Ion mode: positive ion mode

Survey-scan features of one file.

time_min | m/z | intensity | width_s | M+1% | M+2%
6.36 | 114.972 | 1.2e1 | 3 | - | -
6.37 | 169.986 | 1.7e1 | 6 | - | -
6.38 | 186.961 | 3.3e1 | 6 | - | -
6.41 | 100.511 | 1.5e1 | 20 | - | -
6.41 | 115.965 | 1.4e1 | 3 | - | -
6.41 | 156.981 | 9.1e0 | 4 | - | -
6.42 | 139.982 | 1.7e1 | 4 | - | -
6.42 | 140.992 | 6.1e0 | 3 | - | -
6.43 | 113.016 | 6.1e0 | 3 | - | -
6.44 | 169.978 | 1.3e1 | 10 | - | -
6.46 | 111.983 | 2.2e1 | 5 | - | -
6.46 | 145.932 | 1.0e1 | 12 | - | -
6.48 | 182.984 | 2.9e1 | 8 | - | -
6.48 | 139.994 | 1.3e1 | 2 | - | -
6.48 | 102.130 | 5.1e0 | 5 | - | -
6.49 | 186.965 | 2.9e1 | 4 | - | -
6.49 | 102.096 | 2.2e1 | 13 | - | -
6.49 | 117.960 | 8.2e0 | 6 | - | -
6.49 | 141.001 | 7.1e0 | 4 | - | -
6.49 | 100.512 | 1.5e1 | 11 | - | -
6.49 | 107.073 | 5.1e0 | 5 | - | -
6.50 | 107.070 | 8.1e0 | 4 | - | -
6.51 | 110.018 | 2.6e1 | 3 | - | -
6.52 | 155.005 | 4.0e1 | 8 | - | -
6.52 | 185.985 | 1.7e1 | 5 | - | -
6.52 | 159.972 | 1.1e1 | 5 | - | -
6.55 | 169.981 | 1.6e1 | 4 | - | -
6.55 | 241.886 | 1.4e1 | 4 | - | -
6.55 | 126.969 | 7.6e0 | 4 | - | -
6.56 | 201.013 | 4.2e1 | 9 | - | -
6.56 | 114.973 | 1.3e1 | 4 | - | -
6.56 | 141.007 | 5.2e0 | 3 | - | -
6.56 | 894.145 | 5.1e0 | 3 | - | -
6.57 | 107.070 | 5.1e0 | 3 | - | -
6.58 | 112.965 | 1.1e1 | 7 | - | -
6.58 | 711.408 | 1.0e1 | 4 | - | -
6.59 | 182.990 | 3.4e1 | 11 | - | -
6.59 | 111.984 | 2.4e1 | 4 | - | -
6.60 | 729.377 | 2.0e1 | 4 | - | -
6.60 | 107.074 | 5.1e0 | 3 | - | -
6.60 | 712.358 | 5.1e0 | 4 | - | -
6.61 | 531.299 | 1.0e1 | 6 | - | -
6.61 | 100.014 | 6.1e0 | 4 | - | -
6.61 | 568.305 | 6.1e0 | 4 | - | -
6.63 | 800.287 | 3.1e1 | 7 | - | -
6.64 | 549.309 | 2.8e1 | 4 | - | -
6.64 | 169.982 | 1.3e1 | 4 | - | -
6.64 | 145.964 | 6.1e0 | 5 | - | -
6.65 | 130.971 | 4.6e1 | 9 | - | -
6.65 | 102.094 | 2.6e1 | 24 | - | -
6.65 | 115.967 | 1.9e1 | 13 | - | -
6.66 | 149.952 | 7.1e0 | 4 | - | -
6.66 | 102.031 | 7.1e0 | 2 | - | -
6.67 | 147.968 | 6.1e0 | 4 | - | -
6.67 | 110.520 | 5.1e0 | 4 | - | -
6.68 | 242.896 | 1.0e1 | 4 | - | -
6.69 | 201.011 | 3.7e1 | 8 | - | -
6.69 | 155.000 | 3.6e1 | 8 | - | -
6.71 | 159.971 | 1.2e1 | 6 | - | -
6.71 | 145.928 | 8.1e0 | 7 | - | -
6.71 | 153.010 | 6.1e0 | 4 | - | -
6.71 | 127.964 | 6.1e0 | 8 | - | -
6.72 | 185.989 | 2.6e1 | 5 | - | -
6.72 | 111.984 | 2.2e1 | 4 | - | -
6.72 | 102.035 | 5.9e0 | 5 | - | -
6.73 | 114.974 | 9.1e0 | 4 | - | -
6.76 | 130.968 | 4.3e1 | 6 | - | -
6.76 | 186.958 | 3.3e1 | 6 | - | -
6.76 | 100.511 | 1.9e1 | 12 | - | -
6.76 | 111.522 | 8.1e0 | 5 | - | -
6.76 | 117.962 | 5.1e0 | 4 | - | -
6.77 | 155.000 | 4.1e1 | 4 | - | -
6.77 | 100.014 | 5.1e0 | 6 | - | -
6.77 | 112.018 | 3.2e1 | 7 | - | -
6.80 | 241.884 | 1.1e1 | 3 | - | -
6.82 | 112.021 | 2.9e1 | 4 | - | -
6.82 | 111.987 | 2.5e1 | 7 | - | -
6.82 | 110.518 | 5.1e0 | 2 | - | -
6.83 | 185.990 | 1.8e1 | 5 | - | -
6.84 | 115.970 | 1.7e1 | 5 | - | -
6.85 | 182.988 | 2.8e1 | 7 | - | -
6.86 | 143.960 | 1.5e1 | 5 | - | -
6.86 | 158.001 | 1.1e1 | 6 | - | -
6.86 | 112.962 | 1.0e1 | 8 | - | -
6.87 | 186.960 | 3.4e1 | 4 | - | -
6.87 | 201.013 | 3.4e1 | 14 | - | -
6.87 | 110.021 | 2.6e1 | 26 | - | -
6.87 | 169.981 | 1.6e1 | 9 | - | -
6.88 | 149.965 | 7.1e0 | 5 | - | -
6.89 | 165.993 | 6.1e0 | 4 | - | -
6.89 | 176.988 | 5.1e0 | 3 | - | -
6.91 | 303.894 | 1.2e1 | 6 | - | -
6.92 | 145.928 | 8.4e0 | 4 | - | -
6.93 | 159.972 | 1.5e1 | 7 | - | -
6.93 | 156.965 | 7.0e0 | 5 | - | -
6.94 | 112.017 | 3.3e1 | 5 | - | -
6.94 | 142.965 | 1.3e1 | 5 | - | -
6.95 | 112.957 | 1.3e1 | 6 | - | -
6.95 | 112.519 | 8.1e0 | 2 | - | -
6.97 | 112.020 | 3.5e1 | 3 | - | -
